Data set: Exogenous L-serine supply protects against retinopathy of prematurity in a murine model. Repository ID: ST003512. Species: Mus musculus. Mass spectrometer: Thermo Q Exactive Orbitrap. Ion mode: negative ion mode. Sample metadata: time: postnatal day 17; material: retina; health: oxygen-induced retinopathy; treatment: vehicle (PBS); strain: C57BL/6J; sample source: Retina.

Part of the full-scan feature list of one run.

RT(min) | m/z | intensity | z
4.32 | 250.083 | 2.7e4 | -
4.32 | 223.797 | 2.2e4 | -
4.32 | 83.037 | 2.2e4 | -
4.32 | 259.094 | 2.0e4 | -
4.32 | 109.060 | 1.7e4 | -
4.32 | 918.479 | 1.6e4 | -
4.32 | 700.527 | 1.4e4 | -
4.32 | 291.110 | 1.3e4 | -
4.35 | 174.041 | 2.8e4 | -
4.35 | 123.038 | 1.7e4 | -
4.35 | 143.081 | 1.4e4 | -
4.35 | 91.044 | 1.3e4 | -
4.37 | 193.018 | 2.5e4 | -
4.37 | 136.014 | 1.8e4 | -
4.37 | 208.009 | 1.4e4 | -
4.37 | 793.540 | 1.4e4 | -
4.39 | 119.975 | 3.1e4 | -
4.39 | 143.047 | 1.3e4 | -
4.41 | 176.019 | 3.8e4 | -
4.41 | 216.985 | 3.7e4 | -
4.41 | 153.980 | 2.1e4 | -
4.41 | 162.980 | 2.0e4 | -
4.41 | 257.238 | 1.8e4 | -
4.41 | 574.238 | 1.2e4 | -
4.43 | 167.978 | 7.2e4 | -
4.43 | 101.059 | 4.6e4 | -
4.43 | 94.996 | 2.9e4 | -
4.43 | 134.865 | 1.9e4 | -
4.43 | 218.983 | 1.7e4 | -
4.45 | 221.799 | 1.9e4 | -
4.45 | 157.058 | 1.2e4 | -
4.47 | 123.030 | 3.0e4 | -
4.51 | 284.125 | 1.5e4 | -
4.51 | 209.082 | 1.2e4 | -
4.53 | 220.064 | 3.6e4 | -
4.53 | 305.918 | 2.7e4 | -
4.53 | 129.032 | 1.6e4 | -
4.53 | 108.046 | 1.6e4 | -
4.53 | 172.086 | 1.4e4 | -
4.53 | 158.058 | 1.3e4 | -
